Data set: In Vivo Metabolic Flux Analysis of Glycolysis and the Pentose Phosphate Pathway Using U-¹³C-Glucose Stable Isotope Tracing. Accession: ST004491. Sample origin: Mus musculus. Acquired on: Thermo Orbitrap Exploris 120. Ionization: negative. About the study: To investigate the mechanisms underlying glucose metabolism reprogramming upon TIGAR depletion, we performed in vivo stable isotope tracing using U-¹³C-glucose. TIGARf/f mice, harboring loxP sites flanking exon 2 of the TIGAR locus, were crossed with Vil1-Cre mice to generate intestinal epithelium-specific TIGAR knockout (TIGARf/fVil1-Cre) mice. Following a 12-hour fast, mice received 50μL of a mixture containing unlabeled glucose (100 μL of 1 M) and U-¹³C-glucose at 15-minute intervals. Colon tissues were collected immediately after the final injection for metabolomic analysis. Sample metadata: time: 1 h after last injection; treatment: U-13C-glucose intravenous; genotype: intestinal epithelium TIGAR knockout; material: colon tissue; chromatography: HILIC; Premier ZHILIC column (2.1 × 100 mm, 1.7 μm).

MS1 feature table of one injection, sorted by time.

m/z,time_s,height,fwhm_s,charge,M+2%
176.9265,339,1.1e6,1,-,-
545.9810,339,1.0e6,2,1,-
179.0561,339,7.5e5,28,-,-
204.9990,339,4.9e5,2,-,-
561.9549,339,3.6e5,2,-,-
275.0216,339,3.4e5,2,-,-
90.0278,339,2.7e5,9,-,-
659.9318,339,2.4e5,2,-,-
136.0243,340,8.2e5,2,-,-
72.9931,340,7.3e5,10,1,-
279.5665,340,3.0e5,2,-,-
527.9048,340,2.4e5,1,-,-
210.0285,340,1.5e6,1,-,-
168.9812,340,8.3e5,2,-,-
427.9642,340,2.9e5,1,-,-
89.0244,340,1.6e6,4,-,-
308.0055,340,1.2e6,4,1,-
637.0578,340,5.2e5,2,-,-
405.9823,340,4.9e5,2,-,-
563.0320,340,3.6e5,2,1,-
193.0263,340,2.2e5,2,-,-
192.0179,340,7.5e5,1,-,-
617.0181,340,3.3e5,3,-,-
329.9874,340,2.3e5,2,-,-
574.0778,340,2.3e5,3,-,-
485.1018,341,3.8e5,3,-,-
828.0538,341,3.2e5,1,-,-
519.0412,341,1.5e6,3,1,4
117.0104,341,9.6e5,10,-,-
165.0404,341,7.7e5,1,-,-
452.0478,341,6.6e5,2,-,-
323.0286,341,5.1e5,3,-,-
340.9370,341,3.3e5,2,-,-
663.0837,341,2.3e5,2,-,-
202.0788,341,1.4e6,6,-,-
112.0516,341,1.3e6,1,-,-
730.0771,341,1.1e6,2,1,8
120.9809,341,8.7e5,2,-,-
203.0866,341,7.9e5,7,-,-
201.0710,341,4.6e5,6,-,-
158.9391,341,3.0e5,2,-,-
712.0660,341,2.4e5,2,-,-
535.0372,342,2.0e6,2,1,15
843.1357,342,1.8e6,2,1,8
192.0180,342,1.8e6,2,-,-
941.1124,342,7.5e5,2,1,-
892.1248,342,3.3e5,1,-,-
387.9717,342,3.3e5,3,-,-
200.9472,342,3.1e5,2,-,-
614.0891,342,2.4e5,2,-,-
501.0308,342,1.1e6,2,1,-
403.0537,342,3.2e5,2,-,-
118.0138,342,2.9e5,6,-,-
409.0431,342,5.6e5,2,-,-
865.1178,342,3.4e5,2,-,-
654.0819,342,3.0e5,2,-,-
112.0517,342,1.4e6,3,-,-
178.8843,342,7.5e5,1,-,-
197.8950,342,4.5e5,2,-,-
752.0592,342,3.1e5,2,-,-
541.0234,342,2.8e5,2,-,-
391.0326,342,2.2e5,2,-,-
443.0462,342,2.2e5,3,-,-
226.0391,343,5.2e5,2,1,-
298.0239,343,3.8e5,2,-,-
470.0583,343,3.3e5,2,-,-
166.0179,343,2.6e5,2,-,-
356.9993,343,2.5e5,2,1,24
254.0340,343,2.3e5,2,-,-
204.9990,343,2.3e5,6,-,-
149.9867,343,2.2e5,2,-,-
358.9476,343,1.0e6,2,1,13
165.0404,343,9.3e5,2,-,-
361.9578,343,4.3e5,2,1,-
329.9874,343,2.8e5,1,-,-
364.9677,343,2.1e5,2,-,-
135.0299,343,2.1e6,2,-,-
262.0325,343,1.2e6,3,1,15
265.0426,343,8.4e5,2,-,-
351.0475,343,2.4e5,1,-,-
237.9887,344,1.3e6,3,-,-
219.9781,344,1.1e6,3,-,-
520.0270,344,3.6e5,2,-,-
759.0229,344,3.2e5,2,1,-
900.0420,344,2.7e5,2,1,-
281.0309,344,1.5e6,2,1,-
802.0652,344,6.1e5,2,1,-
661.0461,344,5.4e5,2,1,-
845.1072,344,5.2e5,2,1,-
704.0881,344,3.9e5,2,-,-
379.0077,344,3.9e5,2,-,-
943.0842,344,3.8e5,2,1,-
217.9891,344,3.7e5,2,-,-
563.0692,344,2.8e5,2,-,-
239.9371,344,2.7e5,3,-,-
275.9446,344,2.3e5,4,-,-
303.0129,345,1.1e6,3,1,-
241.9601,345,4.4e5,4,-,-
444.0319,345,3.0e5,2,-,-
422.0500,345,2.8e5,2,-,-
618.0038,345,2.5e5,3,-,-
113.0155,345,2.3e5,4,-,-
322.0446,345,9.7e5,2,1,-
173.0091,345,5.1e5,3,-,-
318.9868,345,4.2e5,2,-,-
147.0299,345,3.1e5,3,-,-
88.0404,345,2.8e5,2,-,-
259.9707,345,5.3e5,4,-,-
391.0552,345,4.4e5,2,-,-
400.9897,345,2.9e5,3,-,-
112.0517,345,1.2e6,7,-,-
176.9360,345,8.9e5,4,-,-
274.1409,345,2.3e5,4,-,-
116.0071,346,1.8e6,5,-,-
72.0172,346,8.9e5,3,-,-
87.0087,346,7.0e5,7,-,-
112.0121,346,6.2e5,4,-,-
113.0155,346,2.6e5,2,-,-
173.0091,346,5.6e5,4,-,-
73.0206,346,3.2e5,2,-,-
118.0138,346,2.8e5,2,-,-
444.0913,346,6.2e5,2,1,-
565.0120,346,5.2e5,2,-,-
608.0543,346,4.8e5,2,1,-
706.0317,346,2.4e5,2,-,-
467.0351,346,3.6e5,2,1,-
592.0795,346,2.8e5,4,1,12
891.1135,346,2.8e5,2,1,-
753.1876,346,2.7e5,2,1,-
170.9391,346,2.5e5,4,-,-
586.0593,347,1.2e6,4,1,-
351.0568,347,1.1e6,2,1,18
621.0376,347,6.3e5,2,1,-
112.0121,347,5.9e5,1,-,-
589.0695,347,4.6e5,4,1,27
209.0303,347,2.8e5,8,-,-
624.0475,347,2.7e5,2,1,41
623.0441,347,2.6e5,2,-,-
354.0670,347,2.5e5,2,-,-
357.0770,347,2.3e5,2,-,-
588.0660,347,4.3e5,4,-,-
261.0381,347,4.1e5,2,-,-
138.9707,347,8.0e5,2,-,-
94.9808,347,3.9e5,2,-,-
262.0325,348,8.5e5,2,1,17
265.0426,348,5.7e5,2,-,-
361.9579,348,2.7e5,2,-,-
356.9993,348,2.5e5,2,1,20
378.9813,348,2.3e5,2,-,-
302.0647,348,1.3e6,2,1,-
358.9477,348,8.6e5,2,1,19
134.8947,348,5.0e5,6,-,-
519.0523,348,2.3e5,2,1,-
199.0013,348,2.1e5,3,-,-
338.9887,348,1.5e6,8,1,-
292.0432,348,3.8e5,2,-,-
388.9583,349,8.1e5,2,1,17
124.0074,349,1.1e6,2,-,-
480.9822,349,2.1e5,2,-,-
75.0088,349,7.9e5,5,-,-
306.9399,349,5.6e5,3,1,-
141.0169,349,4.0e5,8,-,-
274.8722,349,3.7e5,4,-,-
100.9336,349,2.6e5,5,-,-
126.9493,349,2.3e5,6,-,-
116.9286,349,1.1e6,6,-,-
424.9769,349,6.9e5,3,1,-
522.9539,349,6.6e5,2,1,6
806.9972,349,4.8e5,2,1,-
407.0083,349,4.0e5,3,-,-
96.9601,349,3.8e5,3,-,-
172.0007,349,2.6e5,1,-,-
502.9203,350,1.1e6,2,1,-
406.0048,350,6.7e5,2,-,-
178.8843,350,5.3e5,5,-,-
319.0436,350,4.2e5,2,1,-
480.9723,350,4.1e5,2,1,-
440.9509,350,3.6e5,2,1,-
408.0117,350,3.4e5,2,-,-
197.8950,350,3.2e5,3,1,-
85.0295,350,3.1e5,7,-,-
538.9284,350,2.2e5,3,-,-
207.0146,350,2.1e5,3,-,-
194.9059,350,1.6e6,5,-,-
268.9160,350,1.3e6,2,1,8
766.0529,350,7.3e5,2,1,14
134.0472,350,3.6e5,2,-,-
136.0243,350,3.5e5,2,-,-
417.0345,350,3.0e5,2,1,-
366.0640,350,2.7e5,2,-,-
788.0352,350,2.5e5,2,1,-
165.0405,351,1.4e6,8,-,-
168.9909,351,1.1e6,2,1,8
189.0517,351,6.1e5,1,1,-
271.9262,351,3.8e5,2,-,-
457.1007,351,3.8e5,2,1,10
172.0008,351,3.5e5,2,-,-
88.0404,351,2.9e5,2,-,-
725.1088,351,9.1e5,2,1,10
384.0327,351,6.1e5,2,1,-
